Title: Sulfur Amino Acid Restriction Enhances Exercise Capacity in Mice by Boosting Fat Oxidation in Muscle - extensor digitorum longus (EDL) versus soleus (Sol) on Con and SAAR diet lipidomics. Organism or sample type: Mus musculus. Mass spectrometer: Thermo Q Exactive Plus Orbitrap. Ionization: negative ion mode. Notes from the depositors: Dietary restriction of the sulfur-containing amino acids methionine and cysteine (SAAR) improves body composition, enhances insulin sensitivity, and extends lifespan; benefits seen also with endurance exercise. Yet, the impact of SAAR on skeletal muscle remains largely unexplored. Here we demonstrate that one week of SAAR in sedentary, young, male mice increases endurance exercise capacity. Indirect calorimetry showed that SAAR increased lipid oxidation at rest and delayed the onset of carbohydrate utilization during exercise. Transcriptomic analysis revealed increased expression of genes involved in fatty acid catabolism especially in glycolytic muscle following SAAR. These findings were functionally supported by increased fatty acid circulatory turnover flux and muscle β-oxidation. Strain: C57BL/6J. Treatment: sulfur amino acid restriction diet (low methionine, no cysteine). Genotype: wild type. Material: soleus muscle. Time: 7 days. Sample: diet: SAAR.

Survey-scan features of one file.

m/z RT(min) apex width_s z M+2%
343.213 9.82 2.8e4 19 - -
299.114 9.82 2.7e4 16 - -
243.197 9.82 2.6e4 11 - -
375.290 9.82 2.2e4 7 - -
312.180 9.82 1.8e4 6 - -
733.566 9.85 2.0e5 14 1 -
227.310 9.85 9.1e4 11 - -
857.569 9.85 7.6e4 10 1 -
425.231 9.85 3.7e4 14 - -
385.225 9.85 3.5e4 7 - -
327.190 9.85 2.7e4 10 - -
476.339 9.85 2.5e4 14 - -
581.105 9.87 8.1e4 9 1 -
597.401 9.87 7.1e4 24 1 -
351.291 9.87 5.5e4 21 - -
453.212 9.87 4.7e4 19 - -
411.201 9.87 4.2e4 19 - -
221.852 9.87 3.7e4 45 - -
219.855 9.87 3.6e4 10 - -
495.128 9.87 2.7e4 11 - -
675.990 9.87 2.4e4 23 - -
637.424 9.89 1.4e5 9 1 -
397.226 9.89 1.0e5 21 - -
391.230 9.89 7.9e4 20 - -
415.307 9.89 7.9e4 17 - -
491.098 9.89 7.3e4 17 - -
536.067 9.89 6.6e4 17 - -
739.586 9.89 5.6e4 16 - -
615.442 9.89 5.2e4 9 1 -
298.943 9.89 4.6e4 27 - -
439.379 9.89 4.6e4 11 - -
218.877 9.89 4.4e4 13 - -
265.849 9.89 3.9e4 26 - -
313.129 9.89 3.2e4 14 - -
302.388 9.89 3.2e4 10 - -
720.590 9.89 3.0e4 11 - -
284.130 9.89 2.8e4 21 - -
535.073 9.89 2.5e4 6 - -
263.165 9.89 2.4e4 16 - -
567.297 9.89 2.3e4 19 - -
313.046 9.92 2.0e5 9 - -
383.317 9.92 6.6e4 9 - -
706.958 9.92 3.0e4 10 - -
719.427 9.92 3.0e4 9 - -
453.359 9.92 2.7e4 17 - -
285.171 9.92 2.4e4 21 - -
245.984 9.92 2.2e4 10 - -
269.103 9.92 2.1e4 7 - -
462.059 9.94 8.2e4 13 - -
258.819 9.94 4.2e4 64 - -
523.436 9.94 3.5e4 16 - -
691.963 9.94 3.4e4 21 - -
703.022 9.94 3.3e4 95 - -
269.176 9.94 3.2e4 31 - -
302.051 9.94 2.8e4 10 - -
343.140 9.94 2.7e4 11 - -
281.140 9.94 2.3e4 16 - -
993.860 9.97 1.3e5 7 1 -
301.055 9.97 1.0e5 7 - -
386.195 9.97 7.5e4 17 - -
553.875 9.97 3.6e4 14 - -
248.080 9.97 3.5e4 27 - -
315.254 9.97 3.4e4 13 - -
685.396 9.97 3.3e4 4 - -
646.954 9.97 3.2e4 9 - -
389.182 9.97 3.1e4 14 - -
353.216 9.97 3.0e4 24 - -
522.069 9.97 2.8e4 6 - -
224.827 9.97 2.8e4 14 - -
301.386 9.99 1.9e5 20 1 -
837.625 9.99 1.6e5 7 1 -
409.369 9.99 1.2e5 18 1 -
840.478 9.99 1.1e5 6 1 86
740.304 9.99 1.0e5 8 - -
359.177 9.99 9.6e4 14 - -
485.349 9.99 6.1e4 10 - -
845.472 9.99 5.1e4 6 - -
441.179 9.99 4.0e4 17 - -
201.904 9.99 3.8e4 19 - -
814.636 9.99 3.2e4 11 - -
819.649 10.01 1.9e5 10 1 -
679.632 10.01 1.8e5 8 1 -
821.659 10.01 1.8e5 6 1 -
945.791 10.01 1.0e5 11 1 -
530.197 10.01 8.8e4 14 - -
305.023 10.01 8.7e4 8 - -
991.811 10.01 7.4e4 13 1 -
769.667 10.01 6.4e4 8 1 -
755.652 10.01 5.6e4 10 - -
393.337 10.04 9.4e4 7 - -
741.996 10.04 7.9e4 6 - -
743.289 10.04 6.2e4 8 - -
855.614 10.04 5.8e4 10 - -
381.263 10.04 3.0e4 8 - -
399.275 10.04 2.3e4 17 - -
763.288 10.06 2.0e5 11 1 -
736.233 10.06 1.5e5 11 1 -
793.586 10.06 1.1e5 13 - -
625.424 10.06 9.8e4 10 1 -
479.411 10.06 8.3e4 25 - -
783.557 10.06 7.2e4 8 - -
831.645 10.06 6.8e4 13 - -
311.223 10.06 6.3e4 7 - -
844.603 10.06 6.1e4 21 - -
481.299 10.06 5.8e4 10 - -
403.264 10.06 3.4e4 14 - -
846.663 10.06 2.6e4 10 - -
997.764 10.08 1.7e5 13 1 -
823.622 10.08 1.1e5 8 1 -
817.629 10.08 1.1e5 11 - -
787.619 10.08 1.1e5 10 - -
803.623 10.08 1.1e5 11 - -
834.603 10.08 1.0e5 13 1 -
802.636 10.08 1.0e5 13 - -
439.252 10.08 9.8e4 8 - -
481.426 10.08 9.6e4 13 - -
511.436 10.08 8.7e4 15 1 -
547.226 10.08 8.2e4 17 - -
791.613 10.08 8.1e4 11 - -
876.486 10.08 6.5e4 11 - -
497.421 10.08 6.3e4 14 - -
342.112 10.08 6.2e4 74 - -
865.631 10.08 6.2e4 11 - -
817.667 10.08 6.0e4 8 1 -
875.484 10.08 5.8e4 8 - -
866.634 10.08 5.7e4 10 - -
379.229 10.08 3.2e4 14 - -
465.223 10.10 1.8e5 22 1 -
953.828 10.10 1.5e5 11 1 -
763.252 10.10 1.5e5 8 - -
817.583 10.10 1.5e5 14 1 48
760.274 10.10 1.5e5 10 - -
795.586 10.10 1.2e5 11 1 -
736.200 10.10 1.1e5 6 1 34
835.506 10.10 9.1e4 22 1 -
993.790 10.10 8.3e4 11 1 -
827.547 10.10 7.7e4 8 - -
773.605 10.10 6.5e4 8 - -
874.484 10.10 6.1e4 13 - -
858.787 10.10 5.4e4 7 - -
803.579 10.10 4.9e4 10 - -
999.868 10.10 2.7e4 7 - -
247.170 10.10 2.3e4 11 - -
941.829 10.13 1.7e5 10 1 -
778.592 10.13 1.6e5 20 - -
817.541 10.13 1.2e5 15 1 19
805.608 10.13 1.2e5 15 - -
829.631 10.13 8.8e4 11 1 -
425.400 10.13 8.8e4 14 - -
404.296 10.13 6.7e4 13 - -
461.312 10.13 6.5e4 10 - -
820.557 10.13 6.3e4 7 - -
289.217 10.13 5.5e4 11 - -
469.029 10.13 5.3e4 47 - -
629.230 10.13 5.1e4 10 - -
794.590 10.13 4.4e4 14 - -
595.494 10.13 4.4e4 13 - -
369.205 10.13 4.3e4 14 - -
790.606 10.13 3.6e4 8 - -
523.436 10.13 3.0e4 28 - -
824.469 10.13 2.8e4 11 - -
491.411 10.13 2.3e4 24 - -
309.101 10.13 2.2e4 21 - -
803.637 10.15 1.1e5 8 - -
397.205 10.15 9.7e4 15 - -
788.619 10.15 8.3e4 8 - -
525.452 10.15 6.5e4 20 - -
367.322 10.15 6.1e4 10 - -
738.228 10.15 5.5e4 15 - -
291.233 10.15 3.9e4 34 - -
521.457 10.15 2.7e4 27 - -
375.290 10.15 2.4e4 21 - -
401.303 10.15 2.2e4 28 - -
335.221 10.17 1.1e5 15 - -
701.608 10.17 7.9e4 10 - -
495.442 10.17 7.0e4 11 - -
403.197 10.17 4.6e4 7 - -
453.359 10.17 4.1e4 24 - -
845.607 10.17 3.7e4 11 - -
282.244 10.17 3.7e4 6 - -
372.291 10.20 1.8e5 11 1 -
270.252 10.20 7.1e4 23 - -
567.463 10.20 4.5e4 18 - -
865.445 10.20 4.3e4 14 - -
425.218 10.20 4.0e4 13 - -
797.577 10.20 3.6e4 18 - -
333.156 10.20 3.3e4 41 - -
779.532 10.20 2.6e4 13 - -
499.364 10.22 1.6e5 11 1 -
641.427 10.22 6.5e4 18 - -
822.603 10.22 5.9e4 17 - -
417.192 10.22 5.9e4 38 - -
553.875 10.22 4.6e4 41 - -
327.291 10.22 4.2e4 13 - -
537.452 10.22 3.7e4 24 - -
383.317 10.22 3.1e4 17 - -
863.065 10.22 3.0e4 6 - -
761.391 10.22 2.6e4 14 - -
421.369 10.24 9.0e4 14 1 -
799.529 10.24 3.4e4 18 - -
387.290 10.24 2.9e4 14 - -
519.296 10.24 2.8e4 23 - -
349.242 10.24 2.8e4 26 - -
267.144 10.27 3.7e4 45 - -
851.501 10.27 3.2e4 14 - -
264.160 10.27 3.0e4 20 - -
337.205 10.27 2.9e4 40 - -
235.134 10.27 2.8e4 43 - -
509.421 10.27 2.7e4 24 - -
285.244 10.27 2.1e4 10 - -
491.318 10.29 5.2e4 23 - -
486.380 10.29 4.5e4 10 - -
761.910 10.29 4.0e4 20 - -
284.130 10.29 3.2e4 36 - -
362.982 10.29 3.1e4 40 - -
297.869 10.29 2.9e4 43 - -
289.033 10.29 2.7e4 62 - -
309.101 10.29 2.7e4 13 - -
759.942 10.29 2.6e4 10 - -
463.234 10.29 2.6e4 33 - -
280.958 10.29 2.5e4 37 - -
269.103 10.29 2.5e4 21 - -
341.966 10.29 2.4e4 34 - -
293.249 10.29 2.1e4 24 - -
323.259 10.29 2.0e4 21 - -
755.653 10.29 1.9e4 10 - -
459.361 10.32 8.0e4 11 1 -
740.618 10.32 6.5e4 7 1 -
505.388 10.32 5.0e4 9 - -
256.822 10.32 4.4e4 38 - -
834.529 10.32 3.0e4 37 - -
261.813 10.32 2.8e4 37 - -
201.904 10.32 2.6e4 34 - -
327.190 10.32 2.5e4 11 - -
423.112 10.32 2.5e4 34 - -
267.124 10.32 2.3e4 19 - -
439.379 10.32 2.2e4 10 - -
245.984 10.32 2.1e4 10 - -
464.056 10.32 2.1e4 13 - -
718.577 10.32 2.1e4 7 - -
650.949 10.32 1.9e4 16 - -
323.221 10.34 1.3e5 11 1 -
713.584 10.34 1.1e5 10 1 -
749.562 10.34 5.9e4 10 - -
776.581 10.34 5.3e4 11 - -
386.328 10.34 4.8e4 7 - -
301.145 10.34 3.1e4 33 - -
584.226 10.34 3.0e4 6 - -
467.374 10.34 2.7e4 30 - -
586.223 10.34 2.6e4 7 - -
462.059 10.34 2.3e4 9 - -
353.216 10.34 2.2e4 9 - -
733.567 10.36 1.8e5 14 1 -
327.254 10.36 1.5e5 11 1 -
858.573 10.36 4.4e4 6 - -
492.320 10.36 3.2e4 13 - -
202.903 10.36 3.1e4 33 - -
901.646 10.36 2.6e4 7 - -
405.224 10.36 2.6e4 6 - -
646.954 10.36 2.3e4 16 - -
723.663 10.36 2.1e4 11 - -
243.197 10.36 2.0e4 9 - -
577.484 10.36 1.8e4 6 - -
271.082 10.36 1.8e4 14 - -
493.426 10.39 1.4e5 16 1 -
655.444 10.39 8.6e4 10 1 -
489.344 10.39 7.1e4 16 1 -
397.332 10.39 6.1e4 14 - -
379.155 10.39 2.4e4 41 - -
459.327 10.39 2.4e4 17 - -
476.338 10.39 1.9e4 10 - -
404.105 10.39 1.7e4 11 - -
497.291 10.41 5.8e4 9 - -
556.422 10.41 4.3e4 13 - -
551.338 10.43 7.7e4 16 1 -
439.416 10.43 5.6e4 9 - -
689.966 10.43 4.6e4 41 - -
223.840 10.43 3.5e4 40 - -
270.208 10.43 2.6e4 6 - -
892.608 10.43 2.2e4 14 - -
337.194 10.43 2.1e4 7 - -
387.026 10.46 1.1e5 72 - -
461.348 10.46 6.9e4 9 - -
777.622 10.46 4.9e4 16 - -
205.160 10.46 2.9e4 10 - -
409.236 10.46 2.9e4 7 - -
367.285 10.46 2.8e4 36 - -
453.206 10.46 2.3e4 10 - -
514.325 10.46 2.0e4 11 - -
679.633 10.46 1.9e4 10 - -
361.236 10.48 1.4e5 10 1 -
773.642 10.48 9.9e4 20 1 -
349.158 10.48 9.3e4 9 - -
433.332 10.48 5.1e4 11 - -
749.597 10.48 4.5e4 14 1 -
979.845 10.48 3.8e4 6 - -
555.325 10.48 3.3e4 7 - -
975.547 10.48 3.1e4 7 1 -
327.145 10.48 2.7e4 40 - -
235.098 10.48 2.7e4 33 - -
263.165 10.48 2.3e4 31 - -
275.150 10.48 2.2e4 14 - -
272.231 10.48 2.1e4 16 - -
315.254 10.48 1.9e4 16 - -
206.906 10.48 1.8e4 20 - -
339.233 10.51 7.1e4 13 - -
843.593 10.51 3.8e4 37 - -
341.306 10.51 3.5e4 23 - -
484.065 10.51 3.4e4 10 - -
473.307 10.51 3.3e4 19 - -
705.961 10.51 3.2e4 14 - -
431.229 10.51 2.5e4 10 - -
511.400 10.51 2.3e4 10 - -
295.264 10.53 9.0e4 14 - -
732.295 10.53 5.9e4 10 - -
297.047 10.53 5.3e4 9 - -
729.179 10.53 3.2e4 9 - -
357.156 10.53 2.3e4 17 - -
687.969 10.53 2.0e4 16 - -
719.150 10.55 1.7e5 9 1 84
313.079 10.55 1.0e5 9 - -
239.060 10.55 7.3e4 11 - -
690.962 10.55 7.3e4 41 - -
403.264 10.55 6.1e4 20 - -
425.364 10.55 4.8e4 21 - -
482.068 10.55 4.7e4 11 - -
299.866 10.55 3.3e4 24 - -
224.028 10.55 3.1e4 7 - -
263.129 10.55 2.2e4 26 - -
977.560 10.55 2.1e4 11 - -
315.233 10.58 1.5e5 23 - -
770.663 10.58 1.5e5 13 1 14
427.234 10.58 1.3e5 10 1 -
467.410 10.58 9.8e4 11 1 -
867.651 10.58 4.3e4 13 1 -
388.156 10.58 2.5e4 26 - -
730.179 10.58 2.5e4 7 - -
735.314 10.58 2.3e4 20 - -
719.345 10.58 2.2e4 20 - -
220.845 10.58 1.8e4 14 - -
669.459 10.60 1.7e5 10 1 16
581.479 10.60 8.0e4 20 1 -
551.468 10.60 7.2e4 28 - -
861.502 10.60 7.1e4 11 1 -
415.322 10.60 6.5e4 10 - -
421.204 10.60 3.5e4 97 - -
584.454 10.60 2.3e4 13 - -
615.473 10.60 2.3e4 7 - -
821.653 10.60 2.3e4 9 - -
212.911 10.60 2.1e4 36 - -
389.306 10.60 2.0e4 24 - -
449.255 10.63 1.9e5 10 1 -
341.270 10.63 1.8e5 23 1 -
755.475 10.63 1.1e5 11 1 -
220.147 10.63 8.1e4 16 - -
818.470 10.63 7.8e4 11 1 -
685.470 10.63 5.9e4 13 1 -
727.641 10.63 3.5e4 27 - -
507.442 10.63 3.4e4 24 - -
751.309 10.63 3.2e4 20 - -
688.967 10.63 2.9e4 36 - -
711.009 10.63 2.8e4 36 - -
791.451 10.65 1.1e5 10 1 37
734.310 10.65 7.3e4 41 - -
383.353 10.65 3.6e4 13 - -
614.465 10.65 3.0e4 14 - -
766.613 10.67 1.2e5 14 - -
753.281 10.67 3.8e4 14 - -
458.385 10.67 3.7e4 7 - -
651.521 10.67 2.7e4 20 - -
586.469 10.67 2.4e4 7 - -
675.990 10.67 2.2e4 24 - -
403.197 10.67 2.2e4 27 - -
476.338 10.67 2.0e4 7 - -
750.306 10.70 1.0e5 21 - -
553.484 10.70 6.2e4 38 1 -
523.473 10.70 5.8e4 16 1 -
655.124 10.70 4.4e4 9 - -
703.021 10.70 3.7e4 43 - -
681.979 10.70 2.3e4 14 - -
343.176 10.70 2.0e4 19 - -
237.077 10.70 1.8e4 16 - -
761.931 10.72 4.5e4 16 - -
511.400 10.72 3.6e4 13 - -
706.958 10.72 3.5e4 36 - -
297.171 10.72 2.4e4 14 - -
229.970 10.72 2.4e4 7 - -
511.437 10.72 2.3e4 7 - -
726.261 10.72 2.1e4 14 - -
478.114 10.72 1.8e4 6 - -
699.191 10.74 1.2e5 10 1 71
549.242 10.74 8.5e4 13 1 -
519.312 10.74 5.8e4 9 - -
468.068 10.74 5.3e4 14 - -
465.078 10.74 4.7e4 11 - -
691.963 10.74 4.1e4 41 1 -
631.245 10.74 3.8e4 11 - -
416.317 10.74 3.5e4 6 - -
524.086 10.74 3.3e4 6 - -
734.946 10.74 2.6e4 11 - -
